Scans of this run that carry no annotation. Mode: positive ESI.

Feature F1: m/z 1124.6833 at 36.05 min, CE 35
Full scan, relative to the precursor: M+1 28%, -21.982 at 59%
{"peak_list": [[994.6055, 41], [995.5637, 76], [1038.6880, 38], [1062.8013, 21], [1065.6459, 544], [1066.6315, 999], [1067.6990, 27], [1096.6801, 41], [1105.5835, 112], [1106.6189, 276]]}

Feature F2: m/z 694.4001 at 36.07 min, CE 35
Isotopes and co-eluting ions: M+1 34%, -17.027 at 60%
{"peak_list": [[304.6896, 72], [410.3788, 63], [436.4443, 87], [522.3752, 55], [540.6093, 71], [595.8290, 343], [596.5855, 999], [614.3400, 117], [614.9809, 66], [676.5877, 110]]}

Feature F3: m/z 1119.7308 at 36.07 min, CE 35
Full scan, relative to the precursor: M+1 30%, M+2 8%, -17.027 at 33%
{"peak_list": [[763.5126, 351], [892.4011, 369], [896.7745, 459], [946.2426, 509], [957.1553, 999], [1009.3767, 552], [1040.1293, 413], [1075.8132, 454], [1086.9615, 314], [1101.6292, 914]]}

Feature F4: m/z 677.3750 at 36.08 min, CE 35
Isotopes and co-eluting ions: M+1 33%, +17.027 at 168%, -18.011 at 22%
{"peak_list": [[340.1243, 164], [451.5487, 162], [465.7271, 379], [575.3532, 130], [581.6820, 130], [603.5632, 322], [631.5773, 505], [645.0273, 179], [649.6349, 144], [659.2234, 999]]}

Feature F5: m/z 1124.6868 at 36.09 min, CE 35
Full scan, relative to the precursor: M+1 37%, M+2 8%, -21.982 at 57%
{"peak_list": [[863.5876, 24], [994.5525, 67], [995.5833, 72], [1037.6229, 24], [1038.6155, 37], [1065.6147, 770], [1066.5996, 999], [1096.6638, 35], [1105.7073, 196], [1106.6428, 240]]}

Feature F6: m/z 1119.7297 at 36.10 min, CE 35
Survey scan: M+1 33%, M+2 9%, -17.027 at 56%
{"peak_list": [[665.1780, 257], [667.0705, 171], [678.9724, 124], [810.7715, 171], [833.5802, 112], [881.7971, 251], [957.5581, 999], [1021.2954, 129], [1086.6155, 341], [1101.2034, 180]]}

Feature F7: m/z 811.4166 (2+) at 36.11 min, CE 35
{"peak_list": [[666.5090, 87], [679.8600, 255], [680.4730, 356], [722.7589, 146], [736.6854, 999], [737.4590, 267], [788.2418, 187], [793.5231, 93], [1164.5364, 129], [1165.5740, 153]]}

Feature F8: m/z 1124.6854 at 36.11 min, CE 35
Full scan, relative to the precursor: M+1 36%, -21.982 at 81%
{"peak_list": [[899.5548, 21], [994.5970, 26], [995.6544, 59], [1038.7440, 36], [1065.6434, 300], [1066.6245, 999], [1067.7144, 20], [1096.6902, 38], [1105.6658, 67], [1106.6243, 245]]}

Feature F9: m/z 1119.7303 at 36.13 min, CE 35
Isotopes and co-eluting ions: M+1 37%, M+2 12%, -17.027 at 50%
{"peak_list": [[500.2588, 886], [634.7682, 261], [790.0141, 999], [903.6616, 182], [956.1028, 183], [957.4021, 567], [1005.5542, 140], [1010.0066, 246], [1021.5569, 218], [1101.4072, 253]]}

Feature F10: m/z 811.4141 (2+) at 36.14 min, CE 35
{"peak_list": [[666.4788, 92], [680.0844, 652], [680.9942, 142], [722.6982, 166], [736.3036, 627], [737.0146, 999], [788.1843, 278], [1164.5200, 190], [1165.5530, 162], [1221.5162, 77]]}

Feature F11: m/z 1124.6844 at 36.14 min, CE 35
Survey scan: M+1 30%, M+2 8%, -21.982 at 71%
{"peak_list": [[994.5928, 77], [995.6322, 66], [1037.6820, 27], [1038.6335, 31], [1065.6667, 929], [1066.6426, 999], [1095.6364, 37], [1096.6343, 35], [1105.6658, 209], [1106.6069, 260]]}

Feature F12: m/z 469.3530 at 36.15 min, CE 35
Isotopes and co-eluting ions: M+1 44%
{"peak_list": [[283.2970, 261], [305.1830, 325], [315.1559, 518], [347.9408, 377], [352.3126, 379], [357.0757, 999], [413.3507, 441], [425.1685, 300], [451.2031, 978], [453.8639, 269]]}

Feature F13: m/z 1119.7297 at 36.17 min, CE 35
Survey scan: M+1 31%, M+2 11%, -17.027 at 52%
{"peak_list": [[421.7540, 493], [518.4282, 211], [521.0672, 381], [829.5688, 674], [844.7213, 422], [938.6473, 167], [957.2122, 650], [1057.3706, 338], [1075.8455, 308], [1087.0026, 999]]}

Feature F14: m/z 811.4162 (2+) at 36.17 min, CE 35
{"peak_list": [[666.2118, 138], [680.0732, 439], [680.8632, 102], [723.0301, 94], [736.6454, 999], [737.4892, 225], [788.1962, 177], [793.2869, 90], [1164.4688, 111], [1165.5720, 137]]}

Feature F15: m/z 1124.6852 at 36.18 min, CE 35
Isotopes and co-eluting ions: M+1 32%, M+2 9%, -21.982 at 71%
{"peak_list": [[864.5173, 21], [994.5637, 47], [995.5708, 67], [1038.6533, 44], [1065.6541, 637], [1066.6155, 999], [1095.6023, 25], [1096.6268, 32], [1105.7332, 150], [1106.6309, 247]]}

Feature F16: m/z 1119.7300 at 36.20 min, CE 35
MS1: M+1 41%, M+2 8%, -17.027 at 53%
{"peak_list": [[409.2065, 240], [528.9418, 353], [920.4625, 378], [954.4681, 600], [956.5157, 397], [957.1704, 233], [1008.8312, 225], [1019.7031, 268], [1055.7803, 740], [1100.9185, 999]]}

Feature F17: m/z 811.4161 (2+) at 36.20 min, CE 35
{"peak_list": [[666.0826, 116], [679.8455, 215], [680.5456, 339], [722.7534, 139], [736.6397, 999], [737.4606, 238], [788.1373, 200], [793.2885, 66], [1164.4899, 145], [1165.5636, 119]]}

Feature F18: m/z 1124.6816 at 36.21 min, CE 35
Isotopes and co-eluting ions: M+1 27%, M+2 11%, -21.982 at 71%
{"peak_list": [[864.3785, 24], [994.5631, 30], [995.7312, 59], [1038.6610, 38], [1065.6753, 381], [1066.6383, 999], [1096.7871, 32], [1105.6697, 86], [1106.6597, 244]]}

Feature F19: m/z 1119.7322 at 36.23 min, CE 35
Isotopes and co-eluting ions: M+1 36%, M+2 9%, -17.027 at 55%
{"peak_list": [[602.6674, 360], [663.4453, 296], [664.2329, 436], [795.0770, 301], [795.8130, 369], [802.6342, 725], [830.4349, 999], [921.4335, 304], [1074.1801, 485], [1086.9261, 448]]}

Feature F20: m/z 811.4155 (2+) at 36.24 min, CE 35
{"peak_list": [[666.1360, 124], [680.1022, 507], [680.9984, 106], [723.0579, 83], [736.6638, 999], [737.4351, 229], [788.2032, 188], [793.6750, 76], [1164.5428, 138], [1165.5115, 131]]}

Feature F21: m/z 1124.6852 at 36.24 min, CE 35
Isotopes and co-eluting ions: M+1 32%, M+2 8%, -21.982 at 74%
{"peak_list": [[994.5857, 32], [995.5708, 63], [1038.5825, 38], [1065.6475, 434], [1066.5964, 999], [1096.6250, 31], [1105.6646, 89], [1106.6479, 250]]}

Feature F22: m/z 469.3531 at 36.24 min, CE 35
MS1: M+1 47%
{"peak_list": [[313.1585, 345], [331.3326, 999], [339.2523, 331], [357.2820, 765], [412.2239, 829], [431.2575, 191], [437.7505, 504], [451.3752, 354], [452.1788, 290], [453.2176, 253]]}

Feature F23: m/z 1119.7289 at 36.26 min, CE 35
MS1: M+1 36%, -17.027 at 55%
{"peak_list": [[713.3500, 403], [814.3518, 502], [828.1478, 365], [829.9774, 977], [834.0438, 364], [834.9098, 467], [957.5638, 616], [1007.5714, 665], [1008.1942, 551], [1091.6865, 999]]}

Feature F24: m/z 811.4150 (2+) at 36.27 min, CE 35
{"peak_list": [[666.5052, 82], [680.1353, 531], [681.0148, 142], [722.6733, 154], [736.6202, 999], [737.5005, 243], [788.1875, 177], [1065.5223, 71], [1164.5555, 162], [1165.5691, 123]]}

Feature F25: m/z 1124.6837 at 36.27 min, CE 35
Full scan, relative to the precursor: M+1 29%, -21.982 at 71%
{"peak_list": [[994.5730, 50], [995.6046, 72], [1037.6309, 26], [1038.6516, 33], [1065.6411, 619], [1066.6322, 999], [1095.6295, 23], [1096.6233, 39], [1105.6415, 143], [1106.6360, 254]]}

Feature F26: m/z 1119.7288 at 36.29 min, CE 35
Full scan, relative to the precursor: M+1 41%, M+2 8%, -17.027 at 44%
{"peak_list": [[637.5326, 276], [838.1869, 457], [877.5403, 307], [957.4313, 317], [1005.5782, 363], [1042.7809, 612], [1074.1554, 999], [1075.3468, 611], [1091.7068, 265], [1101.6510, 318]]}

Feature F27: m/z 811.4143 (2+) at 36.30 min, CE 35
{"peak_list": [[666.5416, 82], [680.1174, 440], [680.9935, 111], [722.6689, 139], [736.6102, 999], [737.4765, 219], [788.1590, 166], [793.6077, 78], [1164.4799, 127], [1165.5483, 114]]}

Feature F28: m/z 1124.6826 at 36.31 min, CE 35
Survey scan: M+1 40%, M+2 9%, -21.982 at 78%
{"peak_list": [[994.5784, 69], [995.5927, 64], [1037.7389, 30], [1038.7437, 27], [1065.6704, 997], [1066.6321, 999], [1095.6567, 37], [1096.6427, 37], [1105.7720, 260], [1106.6536, 212]]}

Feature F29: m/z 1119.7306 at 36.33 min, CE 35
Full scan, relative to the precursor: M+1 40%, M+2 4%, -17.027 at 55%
{"peak_list": [[520.4538, 417], [725.2209, 265], [921.0839, 281], [930.7454, 467], [943.5483, 370], [957.5494, 999], [990.8420, 466], [1002.9092, 346], [1091.7053, 404], [1092.5955, 540]]}

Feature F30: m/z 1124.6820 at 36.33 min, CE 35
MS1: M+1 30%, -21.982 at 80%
{"peak_list": [[863.5046, 25], [994.4961, 59], [995.6349, 70], [1038.5757, 36], [1065.6052, 739], [1066.6101, 999], [1095.6990, 31], [1096.7297, 28], [1105.6934, 187], [1106.6335, 228]]}

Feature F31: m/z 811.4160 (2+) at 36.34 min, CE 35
{"peak_list": [[666.1081, 112], [680.1096, 513], [681.0285, 70], [722.6518, 118], [736.6170, 999], [737.4274, 201], [788.1549, 171], [793.6358, 72], [1164.5488, 158], [1165.5991, 119]]}

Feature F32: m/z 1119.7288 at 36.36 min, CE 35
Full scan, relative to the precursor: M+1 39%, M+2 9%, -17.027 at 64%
{"peak_list": [[545.8910, 162], [716.6102, 527], [733.7159, 999], [810.9645, 769], [811.6602, 297], [821.0920, 260], [837.5760, 642], [957.1283, 345], [1065.5261, 506]]}

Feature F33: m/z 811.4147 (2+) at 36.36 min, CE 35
{"peak_list": [[666.5748, 140], [680.0517, 772], [681.0128, 128], [722.6470, 211], [736.3124, 824], [736.9910, 999], [787.7890, 163], [788.5817, 225], [1164.5125, 263], [1165.5796, 203]]}

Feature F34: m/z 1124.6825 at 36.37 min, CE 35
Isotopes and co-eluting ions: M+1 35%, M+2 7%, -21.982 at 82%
{"peak_list": [[994.6473, 90], [995.7322, 64], [1037.6489, 38], [1038.6028, 41], [1065.6456, 999], [1066.6418, 895], [1095.6361, 31], [1096.7271, 34], [1105.6938, 213], [1106.6541, 239]]}

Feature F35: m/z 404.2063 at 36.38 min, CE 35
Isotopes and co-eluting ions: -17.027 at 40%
{"peak_list": [[152.8569, 218], [239.7788, 158], [317.2860, 70], [322.3593, 307], [353.3064, 235], [357.9356, 83], [372.9693, 49], [386.3799, 342], [387.1398, 999], [388.4548, 466]]}

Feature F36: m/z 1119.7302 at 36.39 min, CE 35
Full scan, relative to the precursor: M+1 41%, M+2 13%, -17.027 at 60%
{"peak_list": [[667.9557, 475], [722.6174, 348], [795.7999, 304], [813.8878, 368], [910.9115, 999], [957.6686, 592], [977.1028, 661], [1075.9551, 411], [1091.3186, 435], [1092.5599, 557]]}

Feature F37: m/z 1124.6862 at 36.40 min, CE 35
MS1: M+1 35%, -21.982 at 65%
{"peak_list": [[994.5631, 51], [995.6653, 64], [1037.5759, 22], [1038.6692, 37], [1065.6484, 700], [1066.5959, 999], [1095.6492, 29], [1096.7125, 35], [1105.6355, 161], [1106.5942, 244]]}

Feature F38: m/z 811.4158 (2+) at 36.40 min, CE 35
{"peak_list": [[666.2084, 132], [680.1185, 500], [680.9626, 116], [722.7293, 128], [736.6570, 999], [737.4755, 228], [787.8201, 84], [788.5960, 166], [1164.5317, 153], [1165.5774, 125]]}

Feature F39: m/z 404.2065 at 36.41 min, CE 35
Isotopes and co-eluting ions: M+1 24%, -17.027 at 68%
{"peak_list": [[387.0312, 999]]}

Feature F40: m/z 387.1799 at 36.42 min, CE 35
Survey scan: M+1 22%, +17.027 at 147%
{"peak_list": [[119.1600, 325], [127.1590, 345], [137.1520, 135], [145.0732, 124], [233.0483, 178], [245.1256, 126], [263.0590, 674], [265.1258, 230], [280.9775, 999], [369.0243, 132]]}

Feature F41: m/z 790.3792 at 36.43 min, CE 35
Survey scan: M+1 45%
{"peak_list": [[302.9632, 98], [553.4330, 999], [559.3361, 282], [615.4555, 98], [662.0536, 508], [692.3742, 287], [712.4051, 137], [730.5297, 123], [771.7416, 183], [772.3881, 276]]}

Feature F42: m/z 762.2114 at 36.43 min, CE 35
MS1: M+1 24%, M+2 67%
{"peak_list": [[243.9859, 29], [280.2291, 27], [308.0679, 658], [333.2141, 60], [375.8637, 999], [649.4449, 25], [650.6033, 31], [663.3383, 45], [743.0150, 25], [744.0250, 28]]}

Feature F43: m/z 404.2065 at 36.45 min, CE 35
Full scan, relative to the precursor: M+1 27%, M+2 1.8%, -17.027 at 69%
{"peak_list": [[387.0818, 999]]}

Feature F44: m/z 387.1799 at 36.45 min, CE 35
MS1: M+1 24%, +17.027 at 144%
{"peak_list": [[127.1027, 322], [137.1280, 114], [145.0804, 129], [203.0912, 42], [233.1181, 231], [245.0768, 162], [263.0469, 493], [265.2061, 336], [281.1089, 999], [369.2242, 128]]}

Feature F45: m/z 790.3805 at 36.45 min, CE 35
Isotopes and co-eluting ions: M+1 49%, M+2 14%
{"peak_list": [[548.6403, 250], [553.4252, 999], [554.2452, 258], [634.8647, 273], [662.3458, 468], [712.5164, 311], [753.2963, 349], [769.0795, 384], [771.4362, 424], [772.5594, 855]]}

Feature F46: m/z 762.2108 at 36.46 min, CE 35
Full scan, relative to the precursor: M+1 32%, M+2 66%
{"peak_list": [[308.0367, 534], [333.1747, 59], [334.2940, 26], [375.8445, 999], [546.6108, 21], [649.5912, 41], [663.5529, 24], [664.4633, 39], [695.4532, 28]]}

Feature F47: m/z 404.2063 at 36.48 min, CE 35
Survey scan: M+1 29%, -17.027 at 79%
{"peak_list": [[369.3016, 23], [387.0053, 999]]}

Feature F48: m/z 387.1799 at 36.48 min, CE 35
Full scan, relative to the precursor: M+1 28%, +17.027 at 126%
{"peak_list": [[119.0368, 360], [127.1118, 342], [137.0542, 91], [145.0674, 132], [233.0081, 151], [245.1247, 103], [263.1167, 617], [265.0628, 286], [281.1687, 999], [369.2323, 176]]}

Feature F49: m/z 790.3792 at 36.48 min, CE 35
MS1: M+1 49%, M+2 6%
{"peak_list": [[403.8737, 86], [423.4708, 73], [553.5668, 999], [629.7291, 64], [642.5688, 96], [660.3646, 64], [692.4490, 116], [762.3316, 88], [772.3588, 371], [773.2839, 89]]}

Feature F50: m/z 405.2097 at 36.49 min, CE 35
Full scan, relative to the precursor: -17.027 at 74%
{"peak_list": [[154.1925, 80], [216.2195, 192], [277.3406, 164], [298.3732, 235], [347.3337, 82], [349.1109, 75], [369.1028, 99], [387.1305, 432], [388.0896, 999], [396.3323, 677]]}

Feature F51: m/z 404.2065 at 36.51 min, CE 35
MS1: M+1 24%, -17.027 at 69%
{"peak_list": [[369.1361, 20], [387.0989, 999]]}

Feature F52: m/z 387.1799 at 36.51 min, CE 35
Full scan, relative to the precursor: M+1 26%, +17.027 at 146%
{"peak_list": [[119.0866, 461], [127.1127, 519], [137.0706, 153], [145.1154, 170], [232.9899, 226], [245.1353, 190], [263.0456, 649], [265.0901, 435], [281.1132, 999], [369.1521, 243]]}

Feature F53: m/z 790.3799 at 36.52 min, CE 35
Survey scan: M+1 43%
{"peak_list": [[538.7411, 99], [553.8509, 999], [554.4824, 120], [628.5309, 86], [662.1303, 138], [674.5644, 87], [691.5541, 87], [717.2082, 103], [772.3091, 149], [773.2275, 159]]}

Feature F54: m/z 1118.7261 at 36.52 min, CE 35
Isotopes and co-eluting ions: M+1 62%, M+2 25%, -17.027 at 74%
{"peak_list": [[469.4767, 667], [505.2610, 962], [541.1497, 665], [712.5111, 999], [840.2251, 737], [956.0839, 916], [971.2554, 574], [1056.1506, 582], [1086.5598, 776], [1091.7275, 579]]}

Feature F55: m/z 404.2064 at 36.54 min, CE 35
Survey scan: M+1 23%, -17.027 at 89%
{"peak_list": [[369.1115, 50], [387.2298, 999]]}

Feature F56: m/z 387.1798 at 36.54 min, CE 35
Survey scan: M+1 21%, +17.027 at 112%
{"peak_list": [[127.1051, 288], [137.0357, 61], [145.0579, 86], [202.9532, 61], [233.1045, 170], [245.0168, 151], [262.9899, 607], [265.1402, 286], [281.0235, 999], [369.1890, 168]]}

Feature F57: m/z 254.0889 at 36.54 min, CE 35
{"peak_list": [[129.0682, 102], [130.1371, 58], [151.0060, 978], [152.0655, 999], [170.2027, 78], [198.2269, 71], [211.1543, 53], [226.1461, 182], [238.1201, 57], [239.1124, 254]]}

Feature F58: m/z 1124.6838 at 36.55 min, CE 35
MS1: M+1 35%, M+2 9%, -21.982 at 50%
{"peak_list": [[863.4871, 37], [994.5823, 83], [995.6136, 69], [1038.6473, 54], [1065.6271, 912], [1066.5864, 999], [1095.5376, 32], [1096.6101, 33], [1105.6830, 206], [1106.6689, 263]]}

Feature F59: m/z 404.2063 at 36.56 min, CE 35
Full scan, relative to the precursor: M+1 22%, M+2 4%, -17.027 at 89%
{"peak_list": [[204.1218, 330], [221.2245, 116], [267.3340, 107], [279.1094, 119], [340.9740, 96], [373.1158, 201], [377.2673, 129], [386.4405, 999], [387.3866, 292], [395.7536, 206]]}

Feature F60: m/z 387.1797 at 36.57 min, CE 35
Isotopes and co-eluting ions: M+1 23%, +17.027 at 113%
{"peak_list": [[119.0609, 395], [127.0831, 334], [137.1434, 140], [203.0681, 120], [232.9595, 277], [245.2046, 190], [262.9904, 671], [265.1432, 315], [281.0747, 999], [369.1819, 160]]}

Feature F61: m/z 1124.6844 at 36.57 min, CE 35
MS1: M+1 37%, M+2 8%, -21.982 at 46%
{"peak_list": [[863.5894, 28], [994.6289, 48], [995.6138, 75], [1037.7787, 33], [1038.6604, 31], [1065.7047, 746], [1066.6282, 999], [1096.6067, 37], [1105.6384, 163], [1106.5779, 292]]}

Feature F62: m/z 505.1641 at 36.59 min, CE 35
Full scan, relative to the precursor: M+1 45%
{"peak_list": [[170.9368, 96], [253.1302, 999], [424.5179, 86], [459.5044, 62], [469.8976, 54], [485.0950, 78], [486.5600, 158], [487.3220, 360], [488.1948, 54], [492.9337, 95]]}

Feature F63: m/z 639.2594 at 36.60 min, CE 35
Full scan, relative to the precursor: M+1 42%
{"peak_list": [[318.9929, 169], [395.3265, 130], [427.1840, 999], [448.1886, 178], [470.9593, 168], [508.3244, 435], [593.5012, 187], [607.2811, 369], [620.9551, 187], [621.5756, 292]]}

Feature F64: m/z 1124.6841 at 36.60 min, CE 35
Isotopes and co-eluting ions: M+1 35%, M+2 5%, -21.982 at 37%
{"peak_list": [[994.5469, 72], [995.6318, 72], [1037.6577, 29], [1038.6323, 35], [1065.6626, 875], [1066.5798, 999], [1095.6143, 28], [1096.6785, 39], [1105.6019, 211], [1106.6022, 246]]}

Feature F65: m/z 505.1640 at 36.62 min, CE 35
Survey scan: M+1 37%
{"peak_list": [[205.0663, 314], [251.1766, 447], [253.2406, 994], [291.1727, 537], [357.2257, 521], [384.0650, 400], [401.0998, 428], [407.4861, 404], [455.0872, 364], [487.3867, 999]]}

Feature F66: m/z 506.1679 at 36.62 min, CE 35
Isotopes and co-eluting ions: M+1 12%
{"peak_list": [[253.2131, 794], [254.1646, 999], [277.3047, 89], [359.1743, 77], [364.8529, 92], [441.1032, 74], [446.1468, 81], [471.3066, 112], [472.1017, 107], [488.2632, 232]]}

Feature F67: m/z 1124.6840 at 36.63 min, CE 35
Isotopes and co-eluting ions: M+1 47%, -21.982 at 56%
{"peak_list": [[994.5532, 56], [995.6656, 60], [1037.7397, 21], [1038.6606, 31], [1065.6233, 635], [1066.6055, 999], [1067.6083, 23], [1096.6890, 36], [1105.6182, 139], [1106.6333, 236]]}

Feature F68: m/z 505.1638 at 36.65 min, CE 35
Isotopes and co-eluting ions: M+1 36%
{"peak_list": [[249.2242, 570], [253.2207, 388], [340.0618, 416], [352.0382, 180], [357.8019, 393], [414.9790, 212], [434.3779, 195], [437.9724, 202], [486.7546, 999], [487.5742, 615]]}

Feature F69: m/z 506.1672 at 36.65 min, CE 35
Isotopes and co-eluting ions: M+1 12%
{"peak_list": [[253.1551, 999], [254.1059, 948], [488.2720, 31]]}

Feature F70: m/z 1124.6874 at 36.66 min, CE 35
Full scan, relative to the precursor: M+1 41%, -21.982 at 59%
{"peak_list": [[864.6469, 25], [994.5664, 40], [995.5729, 66], [1038.6527, 50], [1065.6617, 482], [1066.5961, 999], [1095.8596, 25], [1096.6465, 31], [1105.6375, 110], [1106.6095, 272]]}

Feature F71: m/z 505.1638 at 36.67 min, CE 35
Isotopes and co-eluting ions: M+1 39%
{"peak_list": [[193.1111, 907], [209.0707, 999], [335.0884, 336], [394.7198, 759], [438.0728, 322], [462.3044, 335], [463.4956, 763], [468.7650, 333], [477.1502, 320], [487.1657, 800]]}

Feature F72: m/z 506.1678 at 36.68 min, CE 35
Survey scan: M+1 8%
{"peak_list": [[253.1382, 968], [254.1065, 999], [486.9748, 20], [488.2168, 27]]}

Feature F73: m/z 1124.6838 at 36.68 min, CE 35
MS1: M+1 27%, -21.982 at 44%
{"peak_list": [[994.5583, 76], [995.5298, 72], [1037.6716, 33], [1038.6495, 53], [1065.6062, 921], [1066.5872, 999], [1095.6080, 31], [1096.7269, 39], [1105.6451, 205], [1106.6653, 255]]}

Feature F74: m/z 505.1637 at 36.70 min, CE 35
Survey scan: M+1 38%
{"peak_list": [[220.9935, 450], [249.3072, 759], [340.8557, 565], [354.6647, 615], [357.2810, 939], [401.9980, 820], [433.9170, 999], [468.1620, 554], [486.3929, 722], [491.2096, 571]]}

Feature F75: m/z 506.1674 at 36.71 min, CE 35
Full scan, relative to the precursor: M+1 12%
{"peak_list": [[253.1159, 959], [254.1678, 999], [293.2361, 23], [364.0750, 21], [487.5003, 37], [488.3260, 74]]}

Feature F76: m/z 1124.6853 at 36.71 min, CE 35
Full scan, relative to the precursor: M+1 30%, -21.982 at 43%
{"peak_list": [[994.5935, 71], [995.6967, 70], [1037.6519, 38], [1038.6685, 39], [1065.6638, 999], [1066.6362, 949], [1095.6257, 37], [1096.6412, 30], [1105.6453, 238], [1106.6426, 240]]}

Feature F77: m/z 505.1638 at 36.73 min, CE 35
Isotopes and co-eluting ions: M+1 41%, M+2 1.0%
{"peak_list": [[148.0634, 340], [221.1061, 335], [323.0906, 294], [336.9419, 380], [446.1055, 237], [474.2307, 223], [479.4026, 498], [485.8543, 363], [487.3196, 999], [489.0631, 453]]}

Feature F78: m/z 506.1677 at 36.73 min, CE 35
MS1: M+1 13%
{"peak_list": [[175.0149, 77], [253.1073, 999], [254.1164, 806], [392.8145, 112], [425.1911, 96], [446.4984, 107], [476.1075, 205], [487.5609, 82], [488.3730, 119], [497.2191, 117]]}

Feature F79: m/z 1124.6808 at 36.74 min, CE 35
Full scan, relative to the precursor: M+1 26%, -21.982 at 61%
{"peak_list": [[994.5570, 64], [995.5599, 74], [1037.6245, 27], [1038.6097, 40], [1065.5991, 839], [1066.6034, 999], [1095.6799, 35], [1096.6954, 29], [1105.6365, 213], [1106.6251, 278]]}

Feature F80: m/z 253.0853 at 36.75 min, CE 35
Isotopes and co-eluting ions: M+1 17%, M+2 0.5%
{"peak_list": [[123.1646, 26], [151.1132, 999], [151.9459, 23], [169.1577, 40], [180.0667, 32], [185.1538, 24], [197.1611, 32], [225.2663, 57], [238.1316, 234], [239.1450, 40]]}

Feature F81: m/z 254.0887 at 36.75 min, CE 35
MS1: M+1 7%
{"peak_list": [[129.1004, 65], [130.1664, 79], [151.0895, 762], [152.0964, 999], [153.0262, 39], [167.0557, 48], [180.1655, 40], [226.1436, 60], [239.0412, 277], [240.2846, 46]]}

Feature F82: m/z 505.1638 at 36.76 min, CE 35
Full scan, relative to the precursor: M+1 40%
{"peak_list": [[175.2191, 109], [253.2270, 999], [260.2335, 108], [340.3774, 174], [419.2625, 118], [469.3212, 138], [473.0161, 138], [485.4325, 270], [487.1008, 324], [488.6509, 145]]}

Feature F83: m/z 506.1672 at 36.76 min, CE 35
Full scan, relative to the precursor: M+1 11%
{"peak_list": [[215.2614, 188], [231.1706, 289], [253.0890, 999], [254.1140, 908], [432.2304, 164], [443.2523, 335], [463.7755, 275], [478.1270, 232], [488.2323, 670], [489.9831, 167]]}

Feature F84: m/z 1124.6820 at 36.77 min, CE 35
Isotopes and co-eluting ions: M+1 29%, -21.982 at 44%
{"peak_list": [[863.5469, 24], [994.5919, 65], [995.5570, 67], [1038.5634, 30], [1065.6826, 755], [1066.6458, 999], [1095.6104, 36], [1096.6718, 34], [1105.6337, 158], [1106.6139, 267]]}

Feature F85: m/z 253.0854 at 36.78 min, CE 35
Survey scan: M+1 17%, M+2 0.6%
{"peak_list": [[103.0724, 252], [129.1108, 319], [154.1046, 56], [184.9027, 265], [186.2087, 264], [191.1066, 140], [197.0353, 141], [210.2338, 61], [238.1738, 999], [239.1802, 371]]}

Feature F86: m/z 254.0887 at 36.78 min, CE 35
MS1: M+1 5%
{"peak_list": [[95.0097, 46], [104.9270, 46], [129.1267, 178], [130.0409, 141], [151.1125, 999], [152.0847, 858], [186.1893, 48], [225.2155, 35], [226.2055, 48], [239.1595, 163]]}

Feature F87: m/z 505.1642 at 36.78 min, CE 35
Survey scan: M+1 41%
{"peak_list": [[250.9586, 125], [253.0971, 999], [260.2492, 377], [261.1299, 208], [277.2182, 93], [337.4047, 118], [448.4326, 123], [472.4002, 91], [482.9294, 183], [487.1554, 758]]}

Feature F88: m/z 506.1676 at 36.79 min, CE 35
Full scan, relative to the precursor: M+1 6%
{"peak_list": [[249.1857, 168], [253.1176, 999], [254.1155, 774], [339.7463, 211], [422.2112, 181], [450.7703, 171], [471.4109, 185], [475.1182, 212], [488.5755, 257], [489.7131, 315]]}

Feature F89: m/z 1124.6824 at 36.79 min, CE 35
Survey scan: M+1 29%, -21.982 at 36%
{"peak_list": [[994.6141, 45], [995.6049, 64], [1038.6466, 35], [1065.6554, 544], [1066.6165, 999], [1095.5879, 22], [1096.6475, 36], [1105.6714, 122], [1106.6443, 254]]}

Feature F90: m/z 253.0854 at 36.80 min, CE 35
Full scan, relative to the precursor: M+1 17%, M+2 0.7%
{"peak_list": [[123.0576, 59], [129.1035, 114], [151.0716, 999], [178.9891, 130], [194.1938, 58], [197.2268, 56], [198.2083, 43], [225.2225, 163], [226.2172, 64], [239.0350, 33]]}

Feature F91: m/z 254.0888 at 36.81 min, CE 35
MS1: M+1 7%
{"peak_list": [[109.1349, 48], [130.1312, 84], [151.1669, 937], [152.1458, 999], [153.0513, 70], [171.1680, 67], [198.1286, 82], [226.2604, 82], [239.1627, 230], [240.1325, 113]]}

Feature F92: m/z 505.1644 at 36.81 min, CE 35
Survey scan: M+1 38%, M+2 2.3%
{"peak_list": [[249.1457, 359], [253.1815, 999], [335.0096, 261], [337.2486, 491], [348.3122, 506], [441.1191, 265], [468.7280, 287], [487.3130, 682], [490.8917, 389], [496.7168, 596]]}

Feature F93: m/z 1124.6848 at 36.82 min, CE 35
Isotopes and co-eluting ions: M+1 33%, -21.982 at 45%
{"peak_list": [[994.5537, 75], [995.6595, 78], [1037.5912, 37], [1038.5822, 41], [1065.6704, 895], [1066.6201, 999], [1095.6144, 29], [1096.7258, 42], [1105.6688, 205], [1106.6644, 260]]}

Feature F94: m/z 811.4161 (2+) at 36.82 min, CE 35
{"peak_list": [[666.0792, 98], [679.8334, 214], [680.4765, 348], [723.1849, 74], [736.6050, 999], [737.3825, 177], [788.1212, 155], [793.2194, 76], [1164.5271, 146], [1165.5774, 124]]}

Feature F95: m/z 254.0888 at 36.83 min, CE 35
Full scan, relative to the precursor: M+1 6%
{"peak_list": [[129.0885, 70], [130.1197, 155], [151.0850, 999], [152.1980, 838], [153.1034, 133], [155.0382, 59], [198.1520, 58], [226.1279, 181], [238.9657, 403], [240.0516, 66]]}

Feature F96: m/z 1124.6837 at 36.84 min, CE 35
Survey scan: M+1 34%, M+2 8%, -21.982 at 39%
{"peak_list": [[864.4701, 24], [994.5122, 41], [995.5853, 68], [1038.7069, 43], [1065.6360, 535], [1066.6072, 999], [1067.5173, 25], [1096.7307, 45], [1105.7932, 131], [1106.7811, 243]]}

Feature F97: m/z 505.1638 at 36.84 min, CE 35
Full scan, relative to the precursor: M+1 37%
{"peak_list": [[237.2219, 329], [267.2879, 240], [280.1537, 241], [447.4922, 675], [462.2435, 361], [470.2027, 240], [485.3054, 397], [487.1186, 999], [488.6989, 357], [490.0861, 287]]}

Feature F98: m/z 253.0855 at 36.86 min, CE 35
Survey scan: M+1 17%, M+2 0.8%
{"peak_list": [[129.0766, 36], [151.1449, 999], [152.0673, 86], [197.0002, 59], [210.1858, 36], [238.1064, 78], [238.9685, 55]]}

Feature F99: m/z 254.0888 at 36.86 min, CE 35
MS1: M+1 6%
{"peak_list": [[129.9867, 165], [151.0733, 999], [152.1404, 989], [182.1141, 71], [183.1877, 53], [186.1169, 125], [226.1217, 200], [237.1875, 180], [239.1216, 430], [240.1314, 154]]}

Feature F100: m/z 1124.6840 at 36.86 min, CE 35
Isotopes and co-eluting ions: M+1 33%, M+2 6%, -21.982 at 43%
{"peak_list": [[994.5759, 62], [995.6562, 65], [1037.5936, 32], [1038.5911, 42], [1065.6094, 838], [1066.5997, 999], [1095.7029, 27], [1096.7222, 37], [1105.6550, 189], [1106.6121, 237]]}

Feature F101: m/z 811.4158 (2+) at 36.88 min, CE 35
{"peak_list": [[666.5925, 105], [680.0644, 761], [680.9644, 135], [722.6588, 134], [736.2673, 731], [737.0635, 999], [788.1342, 321], [801.8386, 103], [1164.5237, 215], [1165.5350, 172]]}

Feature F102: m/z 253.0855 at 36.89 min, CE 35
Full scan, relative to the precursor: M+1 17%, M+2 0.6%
{"peak_list": [[105.1256, 40], [129.1233, 211], [151.1400, 999], [152.0709, 99], [170.8382, 43], [197.1903, 99], [211.1503, 40], [225.1087, 115], [238.1911, 172], [239.1474, 42]]}

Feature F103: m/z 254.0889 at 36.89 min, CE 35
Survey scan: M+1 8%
{"peak_list": [[97.1263, 75], [123.8809, 30], [150.9982, 999], [152.0733, 881], [184.1725, 35], [186.1675, 50], [191.1941, 50], [211.9681, 24], [236.2711, 23], [239.1838, 281]]}

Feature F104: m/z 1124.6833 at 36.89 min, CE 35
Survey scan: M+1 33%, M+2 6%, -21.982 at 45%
{"peak_list": [[994.5779, 63], [995.6041, 65], [1037.7146, 28], [1038.5929, 40], [1065.6284, 714], [1066.5847, 999], [1095.6033, 25], [1096.6918, 40], [1105.6420, 162], [1106.6489, 259]]}

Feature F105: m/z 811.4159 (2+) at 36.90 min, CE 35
{"peak_list": [[666.5091, 111], [680.0695, 644], [681.0193, 124], [722.9844, 121], [736.3293, 679], [736.9971, 999], [788.0290, 191], [793.2548, 112], [1164.5226, 259], [1165.6165, 150]]}

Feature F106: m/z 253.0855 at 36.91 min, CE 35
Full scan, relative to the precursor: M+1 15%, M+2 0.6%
{"peak_list": [[129.0795, 124], [151.0966, 999], [152.0580, 26], [170.1728, 21], [179.1460, 61], [185.1754, 36], [197.2106, 119], [225.2406, 105], [238.0423, 171], [239.2045, 35]]}

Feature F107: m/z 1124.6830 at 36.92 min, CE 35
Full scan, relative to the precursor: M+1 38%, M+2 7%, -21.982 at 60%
{"peak_list": [[864.5808, 22], [994.6990, 22], [995.5739, 53], [1038.6229, 32], [1065.5938, 282], [1066.6075, 999], [1067.5836, 21], [1096.6846, 39], [1105.7670, 79], [1106.6537, 236]]}

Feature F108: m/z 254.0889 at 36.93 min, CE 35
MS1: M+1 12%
{"peak_list": [[130.1508, 45], [151.0610, 999], [152.0465, 981], [153.1818, 91], [167.1048, 55], [219.2151, 253], [226.1915, 200], [236.2117, 37], [239.1943, 223], [239.9310, 41]]}

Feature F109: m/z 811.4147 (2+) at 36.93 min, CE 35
{"peak_list": [[666.1332, 142], [680.1072, 475], [680.9510, 99], [722.6238, 147], [736.6113, 999], [737.4370, 196], [788.5460, 140], [801.8017, 71], [1164.5284, 144], [1165.5570, 113]]}

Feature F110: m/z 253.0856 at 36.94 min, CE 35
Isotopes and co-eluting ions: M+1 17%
{"peak_list": [[129.1421, 116], [151.1031, 999], [152.0095, 40], [166.9230, 22], [169.1317, 48], [183.1890, 35], [185.1719, 46], [225.1225, 63], [235.2040, 37], [238.0996, 163]]}

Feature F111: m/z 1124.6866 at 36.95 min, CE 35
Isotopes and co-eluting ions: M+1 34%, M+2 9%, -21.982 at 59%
{"peak_list": [[864.5531, 26], [994.6548, 40], [995.6104, 74], [1038.6342, 37], [1065.6208, 476], [1066.6003, 999], [1096.7100, 35], [1105.7249, 138], [1106.6494, 248]]}

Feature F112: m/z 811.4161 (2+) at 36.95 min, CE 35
{"peak_list": [[680.0820, 509], [680.8846, 85], [722.6612, 113], [736.5884, 999], [737.4561, 185], [788.0910, 172], [793.5544, 82], [801.7205, 72], [1164.5446, 145], [1165.6193, 115]]}

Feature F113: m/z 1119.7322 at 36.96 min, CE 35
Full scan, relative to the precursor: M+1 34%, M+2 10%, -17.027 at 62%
{"peak_list": [[535.0714, 592], [795.7184, 614], [829.9929, 576], [875.4019, 708], [909.0493, 999], [947.1759, 476], [957.1511, 780], [1020.3881, 551], [1087.8857, 669], [1091.6971, 850]]}

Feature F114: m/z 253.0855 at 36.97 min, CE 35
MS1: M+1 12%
{"peak_list": [[129.0868, 87], [151.1436, 999], [197.1958, 50], [225.1981, 92], [238.1074, 112], [239.1526, 34]]}

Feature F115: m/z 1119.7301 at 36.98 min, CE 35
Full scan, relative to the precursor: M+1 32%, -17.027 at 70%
{"peak_list": [[680.4317, 387], [780.9496, 652], [781.7961, 617], [904.5182, 402], [909.1833, 465], [921.5779, 380], [957.3632, 999], [1005.1630, 504], [1061.2126, 787], [1089.6824, 398]]}

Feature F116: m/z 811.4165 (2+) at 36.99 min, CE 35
{"peak_list": [[666.1401, 192], [679.7873, 267], [680.4848, 576], [722.6642, 181], [736.3043, 681], [737.0103, 999], [787.8260, 102], [788.5353, 222], [1164.5739, 196], [1165.5723, 179]]}

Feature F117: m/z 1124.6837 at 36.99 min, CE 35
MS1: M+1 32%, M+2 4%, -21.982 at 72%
{"peak_list": [[994.5100, 75], [995.6650, 78], [1037.6923, 32], [1038.7285, 41], [1065.6936, 963], [1066.6265, 999], [1095.5813, 36], [1096.6116, 33], [1105.6855, 237], [1106.6410, 265]]}

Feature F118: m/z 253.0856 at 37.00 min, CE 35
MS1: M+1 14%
{"peak_list": [[109.1295, 22], [151.1348, 999], [152.0613, 70], [179.1108, 36], [182.1022, 28], [185.0685, 22], [225.0941, 63], [226.0436, 38], [237.9964, 178], [239.2178, 50]]}

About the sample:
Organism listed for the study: Brassica oleracea var. capitata
Mass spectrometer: LTQ-FT (Thermo Fisher Scientific)
This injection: cultivar: K7-705; organism: Brassica oleracea var. capitata; tissue: leaf
Dataset: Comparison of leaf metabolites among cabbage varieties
